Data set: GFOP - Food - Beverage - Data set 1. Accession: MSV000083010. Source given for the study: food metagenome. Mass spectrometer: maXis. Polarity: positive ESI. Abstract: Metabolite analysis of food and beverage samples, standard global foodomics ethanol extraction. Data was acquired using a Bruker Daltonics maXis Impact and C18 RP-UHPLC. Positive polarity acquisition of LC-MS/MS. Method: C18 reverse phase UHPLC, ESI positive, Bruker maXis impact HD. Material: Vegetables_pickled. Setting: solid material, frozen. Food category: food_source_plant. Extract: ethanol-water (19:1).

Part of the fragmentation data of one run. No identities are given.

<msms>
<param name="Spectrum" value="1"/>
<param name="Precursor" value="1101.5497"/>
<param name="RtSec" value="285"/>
<masses>85.0302 109.1028 111.0457 127.0408 129.0565 135.1183 145.0516 147.0672 148.0706 149.1347 161.1353 163.0625 163.1504 175.1507 177.1667 189.1659 201.1665 215.1832 237.0802 255.0900 271.2461 272.2498 273.1010 309.1225 310.1263 325.1181 417.3063 471.1781</masses>
<heights>12 4 5 8 46 4 26 100 7 8 6 29 7 4 7 4 5 9 4 11 45 10 27 69 10 21 8 6</heights>
</msms>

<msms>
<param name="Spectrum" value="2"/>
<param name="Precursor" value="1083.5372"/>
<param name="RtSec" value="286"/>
<masses>85.0301 109.1032 111.0452 121.1031 127.0410 129.0569 145.0516 147.0676 148.0701 149.1359 161.1368 163.0623 163.1501 164.0661 175.1528 177.1674 189.1667 215.1819 237.0793 255.0909 271.2455 272.2497 273.1003 309.1225 310.1268 325.1180 417.3062 471.1782</masses>
<heights>9 5 5 4 8 34 32 100 6 7 4 33 6 4 4 7 5 6 4 11 40 7 22 60 7 21 8 5</heights>
</msms>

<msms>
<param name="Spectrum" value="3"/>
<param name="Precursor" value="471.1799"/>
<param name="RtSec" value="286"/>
<masses>84.0829 85.0309 120.0832 127.0399 129.0566 144.1033 145.0534 147.0655 279.0492 288.1518 450.2028 451.2079 468.2146 468.2950 469.2148</masses>
<heights>42 9 8 8 21 26 8 19 7 15 29 19 100 6 33</heights>
</msms>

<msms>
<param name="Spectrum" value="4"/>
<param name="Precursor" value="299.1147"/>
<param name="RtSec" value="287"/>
<masses>131.0878 145.1021 211.0648 225.0761 271.0832 299.1149</masses>
<heights>5 6 11 8 11 100</heights>
</msms>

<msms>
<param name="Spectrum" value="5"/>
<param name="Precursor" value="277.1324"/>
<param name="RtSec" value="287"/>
<masses>68.9988 105.0202 111.0091 115.0410 116.0430 129.0193 133.0513 139.0040 140.0067 157.0162 157.0518 158.0526 159.0566 185.0489</masses>
<heights>4 4 20 38 2 18 48 43 4 9 100 5 2 2</heights>
</msms>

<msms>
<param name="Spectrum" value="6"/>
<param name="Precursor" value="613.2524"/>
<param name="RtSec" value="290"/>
<masses>85.0306 121.1026 129.0537 129.1057 133.1014 135.1199 144.1049 145.0492 145.1014 161.1317 173.1357 175.1484 237.0293 261.0323 271.2455 279.0436 280.0454 297.1728 321.0544 322.0574 335.0662 363.0679 389.0463 407.0540 467.0775 468.2096 489.2578 610.3340</masses>
<heights>8 7 6 6 5 12 5 9 4 5 4 5 9 30 7 100 7 5 19 4 9 7 16 7 12 4 9 4</heights>
</msms>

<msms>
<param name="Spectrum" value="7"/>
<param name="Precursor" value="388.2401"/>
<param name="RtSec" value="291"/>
<masses>136.0383 136.0633 137.0523 370.2282 388.2394</masses>
<heights>4 100 4 11 31</heights>
</msms>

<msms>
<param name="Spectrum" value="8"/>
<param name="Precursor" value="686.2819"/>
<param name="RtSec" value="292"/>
<masses>86.0970 127.0391 145.0521 163.0611 201.0412 243.1385 277.0037 279.0427 287.0107 314.0608 315.0702 356.2254 363.0961 364.0976 365.1105 366.1143 367.1164 371.0321 389.0443 390.0480 431.0483 469.3110 569.2982 665.3271 683.2040 683.3344 683.4367 684.3390</masses>
<heights>1 1 5 3 1 3 2 2 2 2 5 3 69 9 100 18 2 4 5 1 3 1 2 3 2 78 2 37</heights>
</msms>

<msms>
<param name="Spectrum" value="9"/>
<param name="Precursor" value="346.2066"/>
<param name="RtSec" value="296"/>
<masses>91.0551 105.0355 109.0999 122.0984 123.0996 140.1110 224.1660 244.1361 262.1493 346.2046</masses>
<heights>13 22 5 100 13 8 57 6 6 86</heights>
</msms>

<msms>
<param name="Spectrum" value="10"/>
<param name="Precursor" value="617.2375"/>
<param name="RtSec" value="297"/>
<masses>71.0510 83.0512 85.0301 111.0453 113.0611 127.0406 129.0558 130.0599 145.0513 147.0671 153.0576 157.0514 163.0628 171.0660 201.0786 213.0767 239.0947 240.0973 255.0871 257.1044 273.1009 275.1144 293.1270 309.1243 393.9749 477.9957 540.0138 558.0251</masses>
<heights>8 12 50 29 10 23 100 7 29 86 24 9 29 17 18 10 44 8 12 28 7 30 29 10 8 16 41 16</heights>
</msms>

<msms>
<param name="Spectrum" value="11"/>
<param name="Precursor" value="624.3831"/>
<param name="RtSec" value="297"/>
<masses>84.0830 121.1027 144.1035 304.1433 306.1590 307.1629 393.9758 413.9811 415.9776 455.9944 475.9994 477.9953 540.0122 541.0148 558.0240 622.0367 624.3822</masses>
<heights>1 2 2 4 10 2 2 1 1 2 2 3 11 1 3 100 10</heights>
</msms>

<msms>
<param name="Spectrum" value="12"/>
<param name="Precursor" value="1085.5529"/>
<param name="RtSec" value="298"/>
<masses>85.0298 111.0458 127.0413 129.0561 145.0508 147.0672 148.0706 153.0574 163.0624 171.0675 201.0783 213.0780 237.0795 239.0944 255.0900 257.1046 271.2460 272.2496 273.1004 274.1035 275.1162 293.1273 294.1310 309.1220 310.1262 325.1170 417.3047 471.1768</masses>
<heights>11 10 6 51 17 100 7 5 20 5 5 4 7 24 11 20 24 6 31 4 24 75 8 55 8 11 9 5</heights>
</msms>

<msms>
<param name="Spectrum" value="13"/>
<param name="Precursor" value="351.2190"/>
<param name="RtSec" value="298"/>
<masses>77.0426 119.0862 124.1127 351.2190</masses>
<heights>5 5 17 100</heights>
</msms>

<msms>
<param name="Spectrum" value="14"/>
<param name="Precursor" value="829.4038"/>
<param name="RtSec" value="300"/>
<masses>120.0828 137.0729 146.0620 222.1626 250.1586 251.1608 265.1388 282.1177 293.1334 294.1371 309.1265 310.1963 311.1976 312.2133 338.1925 339.1965 355.1369 356.2015 357.2060 363.0957 429.1910 474.2075 475.2112 723.3602 724.3630 811.3914 812.3989 829.4025</masses>
<heights>4 2 6 2 100 16 2 2 5 1 2 11 2 5 14 4 2 15 5 4 2 7 2 6 4 3 1 47</heights>
</msms>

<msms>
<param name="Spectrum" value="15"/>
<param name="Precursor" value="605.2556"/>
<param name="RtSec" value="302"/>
<masses>71.0507 85.0295 109.1008 123.1178 129.0579 135.1196 147.0661 147.1175 159.1191 161.1357 201.0087 203.1835 215.1819 219.0225 237.0308 261.0324 262.0312 271.2484 279.0430 280.0465 321.0535 322.0547 335.0703 347.0330 389.0459 407.0547 467.0768 489.2601</masses>
<heights>4 10 3 3 8 4 5 6 4 5 8 4 5 12 16 34 4 6 100 9 27 5 12 8 24 7 12 7</heights>
</msms>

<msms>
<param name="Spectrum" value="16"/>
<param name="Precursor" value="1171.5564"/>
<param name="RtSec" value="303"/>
<masses>105.0201 111.0461 127.0403 129.0563 145.0517 147.0673 189.0433 213.0421 231.0539 237.0789 239.0943 249.0638 250.0678 255.0893 257.1051 271.2459 273.1006 275.1156 293.1274 309.1230 315.1132 341.0924 359.1029 377.1137 393.1119 395.1248 411.1190 417.3036</masses>
<heights>27 26 32 36 41 67 12 27 54 18 28 100 12 21 21 30 19 21 72 18 11 23 44 26 14 51 16 15</heights>
</msms>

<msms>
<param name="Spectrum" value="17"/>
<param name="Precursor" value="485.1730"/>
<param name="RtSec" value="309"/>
<masses>117.0353 119.0875 145.0298 146.0364 149.0634 177.0570 178.0604 179.0631 231.0713 243.1063 247.0650 305.0981</masses>
<heights>2 1 27 2 3 100 16 1 2 3 1 1</heights>
</msms>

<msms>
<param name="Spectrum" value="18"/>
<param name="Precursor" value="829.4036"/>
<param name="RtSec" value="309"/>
<masses>120.0824 137.0716 146.0608 177.0562 209.1346 222.1644 250.1589 251.1619 282.1149 293.1324 309.1254 310.1938 311.1978 312.2112 329.1542 338.1917 339.1947 356.2025 357.2052 369.2299 429.1881 446.2148 474.2096 723.3589 724.3648 811.3975 812.3934 829.4041</masses>
<heights>5 4 6 3 2 2 100 16 3 6 3 7 2 9 2 18 4 15 3 2 4 4 4 11 6 4 2 69</heights>
</msms>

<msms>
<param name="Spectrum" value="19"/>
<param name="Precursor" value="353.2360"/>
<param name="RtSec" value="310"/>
<masses>195.1030 247.0924 351.2184 353.2360</masses>
<heights>2 3 38 100</heights>
</msms>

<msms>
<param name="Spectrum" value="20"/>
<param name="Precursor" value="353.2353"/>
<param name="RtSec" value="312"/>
<masses>207.0660 229.0742 247.0906 248.0910 351.2167 353.2355</masses>
<heights>3 4 7 3 20 100</heights>
</msms>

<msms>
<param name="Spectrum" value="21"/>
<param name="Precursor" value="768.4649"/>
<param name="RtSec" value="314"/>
<masses>84.0822 93.0716 96.0807 121.0988 124.1132 125.1157 127.0401 144.1023 145.0504 147.1188 149.1346 177.0595 249.0648 303.2314 383.1302 426.2751 426.3425 427.3445 428.3577 429.3610 444.3546 445.3589 450.2008 466.2003 468.2148 469.2278 470.2141 768.4629</masses>
<heights>5 4 5 5 100 5 5 8 9 6 4 7 4 5 6 5 55 13 12 4 20 9 9 12 62 9 5 91</heights>
</msms>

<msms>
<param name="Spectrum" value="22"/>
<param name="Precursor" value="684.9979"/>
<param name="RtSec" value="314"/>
<masses>84.0824 85.0303 127.0383 129.1064 145.0534 279.0422 325.1217 351.2184 352.2216 353.1627 353.2335 354.2381 355.2397 361.2062 468.2124 571.6262 579.2479 683.3592</masses>
<heights>4 3 3 3 5 2 2 29 7 2 100 20 4 2 3 2 2 2</heights>
</msms>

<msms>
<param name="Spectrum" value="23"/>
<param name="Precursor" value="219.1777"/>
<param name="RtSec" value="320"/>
<masses>91.0567 95.0881 105.0715 107.0869 116.0627 117.0724 119.0871 120.0909 128.0637 129.0723 130.0787 131.0868 132.0912 133.1021 143.0873 144.0954 145.1034 146.1071 147.1194 157.1021 158.1098 159.1185 160.1227 171.1198 173.1348 174.1387 175.1499 201.1656</masses>
<heights>6 5 19 8 4 9 22 3 3 12 8 37 3 4 26 19 48 6 4 5 32 30 4 7 100 9 3 10</heights>
</msms>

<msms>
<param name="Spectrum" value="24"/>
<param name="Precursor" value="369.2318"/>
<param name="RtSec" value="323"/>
<masses>112.0339 113.0446 125.0620 133.1017 137.0617 138.0639 143.0020 147.1202 149.1015 151.0782 175.1139 213.1668 231.1827 249.1906 250.1907 277.1804 367.2080</masses>
<heights>4 4 10 5 100 5 6 9 4 8 10 6 9 8 5 15 4</heights>
</msms>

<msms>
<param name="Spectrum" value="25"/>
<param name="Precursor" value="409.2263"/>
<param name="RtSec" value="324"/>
<masses>105.0718 116.0729 237.0276 261.0312 279.0423 409.2256</masses>
<heights>4 6 4 5 11 100</heights>
</msms>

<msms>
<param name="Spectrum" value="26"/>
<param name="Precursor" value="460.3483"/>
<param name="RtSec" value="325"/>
<masses>82.0672 93.0710 96.0824 119.0873 121.1021 124.1138 125.1178 126.1248 140.1127 142.1238 143.1283 238.1448 239.1517 442.3499 443.3460 460.3482</masses>
<heights>2 7 5 3 2 100 13 4 2 64 10 15 8 4 4 72</heights>
</msms>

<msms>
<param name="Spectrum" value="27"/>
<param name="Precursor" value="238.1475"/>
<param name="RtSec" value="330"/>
<masses>79.0531 109.0666 119.0863 136.1135 137.0986 148.0791 178.1247 179.1306 238.1470</masses>
<heights>3 5 7 33 6 16 100 9 13</heights>
</msms>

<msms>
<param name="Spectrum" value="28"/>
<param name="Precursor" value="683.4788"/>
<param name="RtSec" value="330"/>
<masses>85.0302 97.0306 127.0415 145.0520 163.0618 279.0423 325.1172 333.2061 349.1931 350.2097 351.2194 352.2188 353.1519 353.2351 354.2372 355.2451 563.2608</masses>
<heights>5 5 13 32 22 5 12 5 3 3 23 6 3 100 24 4 9</heights>
</msms>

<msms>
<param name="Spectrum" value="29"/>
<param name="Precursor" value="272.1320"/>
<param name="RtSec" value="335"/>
<masses>105.0719 107.0867 115.0545 135.0457 143.0503 159.0454 171.0478 173.0620 201.0578 202.0649 272.1334</masses>
<heights>4 5 20 51 22 7 21 11 100 8 12</heights>
</msms>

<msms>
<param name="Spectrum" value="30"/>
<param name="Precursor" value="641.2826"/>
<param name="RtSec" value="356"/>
<masses>85.0283 97.0317 127.0399 145.0547 158.9980 184.0742 200.0460 263.0630 264.0693 272.0702 321.0468 333.2078 334.2066 335.2232 344.0910 345.0891 363.0648 381.0734 398.1998 407.2029 479.2352 479.7271 480.2306 488.2386 488.7367 560.2583 561.2574 641.2855</masses>
<heights>3 4 3 3 3 6 5 37 4 4 4 14 3 6 100 7 4 7 10 4 25 16 6 7 8 10 4 88</heights>
</msms>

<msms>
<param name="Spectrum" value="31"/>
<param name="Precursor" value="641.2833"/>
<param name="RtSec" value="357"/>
<masses>97.0310 127.0413 145.0527 184.0772 191.0423 200.0466 241.0484 254.0581 263.0635 333.2106 335.1852 344.0916 345.0974 363.0643 381.0760 398.2019 398.7049 407.2041 479.2295 479.7339 480.2334 488.2344 488.7355 525.1163 560.2534 560.7581 561.2560 641.2853</masses>
<heights>5 7 8 6 4 7 3 3 52 3 3 100 13 4 6 13 5 3 31 15 7 11 4 5 10 5 3 53</heights>
</msms>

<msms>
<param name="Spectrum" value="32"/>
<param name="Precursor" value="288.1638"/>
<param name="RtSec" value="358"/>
<masses>88.0761 106.0880 112.0768 135.0461 136.0499 138.0935 139.0948 152.1076 153.1191 161.0593 175.0777 201.0578 288.1635</masses>
<heights>3 6 3 100 8 29 4 2 2 3 2 5 31</heights>
</msms>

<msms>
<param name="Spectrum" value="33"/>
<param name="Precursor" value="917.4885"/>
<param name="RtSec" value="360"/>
<masses>85.0320 91.0406 97.0311 127.0399 145.0507 146.0547 163.0612 164.0668 271.2083 289.2203 290.2231 301.2595 325.1206 371.0247 395.3006 396.0969 396.3009 413.3108 414.3148 415.3272 431.2669 431.3243 432.3246 433.3313 767.3165</masses>
<heights>8 17 8 17 60 11 100 10 15 44 8 5 16 6 8 6 6 76 24 17 8 82 17 8 6</heights>
</msms>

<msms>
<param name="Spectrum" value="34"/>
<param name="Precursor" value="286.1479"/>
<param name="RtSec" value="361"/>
<masses>112.0779 115.0557 116.0596 135.0458 136.0495 143.0506 144.0552 151.1012 159.0470 171.0462 172.0497 173.0616 201.0573 202.0622 203.0621 286.1471</masses>
<heights>3 16 2 31 3 21 2 4 6 17 2 8 100 11 1 17</heights>
</msms>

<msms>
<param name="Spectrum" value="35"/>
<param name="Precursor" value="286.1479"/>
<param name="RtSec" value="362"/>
<masses>112.0771 115.0558 116.0594 117.0715 135.0458 136.0495 143.0508 144.0552 151.1007 159.0470 171.0462 172.0487 173.0617 201.0574 202.0608 203.0640 286.1478</masses>
<heights>2 19 2 1 34 3 25 3 4 6 23 2 8 100 11 1 15</heights>
</msms>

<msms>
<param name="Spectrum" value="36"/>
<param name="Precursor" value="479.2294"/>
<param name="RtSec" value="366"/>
<masses>85.0307 98.9772 123.0844 127.0405 147.1207 158.9994 177.0087 182.0342 191.0379 219.0187 261.0326 263.0638 271.2110 272.0699 279.0475 326.1798 326.6809 335.1829 335.6835 381.0745 389.1959 398.1994 398.7027 399.2056 423.0875 441.1009 460.3358 479.2294</masses>
<heights>6 6 3 6 3 16 8 5 11 4 6 13 3 10 5 6 3 16 7 3 3 52 32 3 7 4 3 100</heights>
</msms>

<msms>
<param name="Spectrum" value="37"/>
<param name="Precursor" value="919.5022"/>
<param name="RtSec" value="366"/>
<masses>85.0297 91.0405 97.0293 115.0415 127.0406 145.0516 146.0538 163.0625 164.0660 271.2094 272.2128 283.2469 289.0961 289.2208 290.2240 301.2581 325.1178 326.1204 397.3161 415.3269 416.3308 417.3319 433.3378 434.3412 435.3444 559.3679 595.3910 596.3972</masses>
<heights>9 9 3 2 17 68 4 95 7 10 2 2 2 29 6 2 18 2 5 78 24 4 100 30 4 2 5 2</heights>
</msms>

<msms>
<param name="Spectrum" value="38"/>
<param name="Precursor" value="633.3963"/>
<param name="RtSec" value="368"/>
<masses>328.1929 329.1964 330.1998 331.1923 333.2086 479.2324</masses>
<heights>100 22 2 2 16 2</heights>
</msms>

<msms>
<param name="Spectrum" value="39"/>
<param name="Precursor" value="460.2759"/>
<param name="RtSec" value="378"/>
<masses>85.0315 99.0456 107.0631 107.0871 108.0923 111.0473 119.0873 120.0907 129.0544 133.0657 135.0824 136.0857 147.0669 281.1440 415.2171 416.2185</masses>
<heights>1 1 2 9 1 2 100 12 6 3 54 5 5 4 5 3</heights>
</msms>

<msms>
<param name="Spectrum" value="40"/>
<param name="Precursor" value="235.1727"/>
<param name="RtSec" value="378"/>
<masses>105.0669 115.0562 116.0591 117.0709 121.1023 127.0586 128.0649 129.0717 135.0432 143.0508 144.0549 145.0659 155.0623 157.0681 172.0531 173.0618 174.0644 185.0620 186.0647 187.0752</masses>
<heights>3 75 7 15 3 3 6 6 3 72 14 24 22 5 5 82 11 100 11 3</heights>
</msms>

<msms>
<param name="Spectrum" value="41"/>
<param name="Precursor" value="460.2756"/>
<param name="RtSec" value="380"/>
<masses>103.0396 107.0874 111.0459 119.0876 120.0889 129.0556 135.0819 136.0858 281.1448</masses>
<heights>4 17 4 100 17 6 49 5 5</heights>
</msms>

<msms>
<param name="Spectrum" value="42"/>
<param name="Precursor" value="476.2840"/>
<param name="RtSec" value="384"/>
<masses>67.0565 69.0707 79.0568 81.0715 91.0552 93.0718 95.0877 104.1088 105.0719 107.0871 109.1024 119.0863 121.1030 123.1179 125.0024 131.0882 133.1013 135.1174 145.1020 147.1190 149.1348 173.1362 184.0757 261.2242 304.2679 335.2620 336.2661 337.2711</masses>
<heights>2 1 4 5 3 7 10 3 2 5 8 2 8 3 2 3 3 7 2 2 4 2 13 3 7 100 27 3</heights>
</msms>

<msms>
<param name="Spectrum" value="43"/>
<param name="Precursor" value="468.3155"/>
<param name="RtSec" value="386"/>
<masses>86.0988 104.1082 105.1157 125.0016 184.0755 185.0780 258.1096 285.2453 286.2448 391.2401 450.3015 468.3136</masses>
<heights>5 17 1 9 100 5 3 6 2 2 4 12</heights>
</msms>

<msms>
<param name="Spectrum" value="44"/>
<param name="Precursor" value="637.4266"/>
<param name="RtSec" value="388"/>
<masses>216.9821 330.2080 331.2107 332.2073 335.2228 336.2340 471.1920 473.2126 520.2610</masses>
<heights>3 100 28 5 43 4 7 5 5</heights>
</msms>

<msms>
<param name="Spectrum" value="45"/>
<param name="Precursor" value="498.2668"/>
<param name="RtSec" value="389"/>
<masses>120.9669 184.0744 185.0779 195.0049 335.2640 336.2672 375.2520 437.2132 438.2120 453.1868 455.2234 456.2306 457.2198 471.1873 472.1906 498.2653</masses>
<heights>9 15 7 13 21 5 7 19 4 4 100 22 4 8 4 8</heights>
</msms>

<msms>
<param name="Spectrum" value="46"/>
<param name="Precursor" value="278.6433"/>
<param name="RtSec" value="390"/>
<masses>86.0988 104.1080 112.9927 116.9889 118.9210 125.0014 128.9868 130.0292 131.0052 136.9315 139.0330 149.0159 150.0409 154.9431 162.9476 166.0670 172.9535 180.9603 181.0276 184.0760 190.9643 198.9709 210.9711 216.9805 228.9820 234.9940 240.0297 240.1055</masses>
<heights>12 46 24 4 6 24 7 4 14 28 6 13 4 36 18 9 12 23 5 100 12 27 13 15 9 4 5 10</heights>
</msms>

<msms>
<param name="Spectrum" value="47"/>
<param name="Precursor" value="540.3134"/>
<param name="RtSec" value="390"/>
<masses>86.0977 104.1081 105.1117 146.9834 164.9951 176.9941 184.0764 240.1027 317.1844 335.1912 335.2625 336.2669 357.2477 437.2126 471.1889 481.2398 482.2431 483.2480 500.3189 501.3206 507.7647 537.3064 537.8081 540.3127</masses>
<heights>3 27 2 18 1 1 3 1 2 2 9 4 1 2 4 100 27 5 3 1 1 1 2 15</heights>
</msms>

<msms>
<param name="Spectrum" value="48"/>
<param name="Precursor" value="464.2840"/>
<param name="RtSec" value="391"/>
<masses>98.9852 147.1235 149.1356 155.0117 249.2263 292.2669 293.2706 323.2625 324.2650</masses>
<heights>4 4 4 5 7 19 4 100 39</heights>
</msms>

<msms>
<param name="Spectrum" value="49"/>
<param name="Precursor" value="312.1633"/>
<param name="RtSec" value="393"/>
<masses>105.0364 112.0796 131.0511 135.0490 141.0713 142.0743 149.0109 149.0639 159.0445 169.0659 170.0696 197.0626 199.0782 200.0790 227.0722 228.0749</masses>
<heights>7 7 19 5 61 8 7 10 5 100 10 23 23 7 34 9</heights>
</msms>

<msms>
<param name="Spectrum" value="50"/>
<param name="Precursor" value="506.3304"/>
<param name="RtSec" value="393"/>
<masses>86.0977 104.1083 105.1114 125.0017 166.0644 184.0756 185.0791 186.0794 258.1124 323.2610 335.2607 488.3177 489.3203 506.3288</masses>
<heights>4 27 2 7 1 100 6 1 3 3 6 3 1 18</heights>
</msms>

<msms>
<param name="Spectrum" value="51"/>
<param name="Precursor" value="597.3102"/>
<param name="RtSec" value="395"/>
<masses>95.0855 97.1013 98.9862 107.0862 109.1028 123.1166 127.0403 133.1031 135.1190 147.1195 149.1353 155.0129 161.1343 163.1501 173.0244 245.2303 261.0415 263.2402 264.2439 271.2103 317.0618 319.2675 335.0768 337.2783 338.2806 339.2856 415.3228 425.2831</masses>
<heights>3 1 4 3 4 3 2 1 2 1 2 13 1 3 4 1 6 9 1 2 1 2 4 100 27 4 2 1</heights>
</msms>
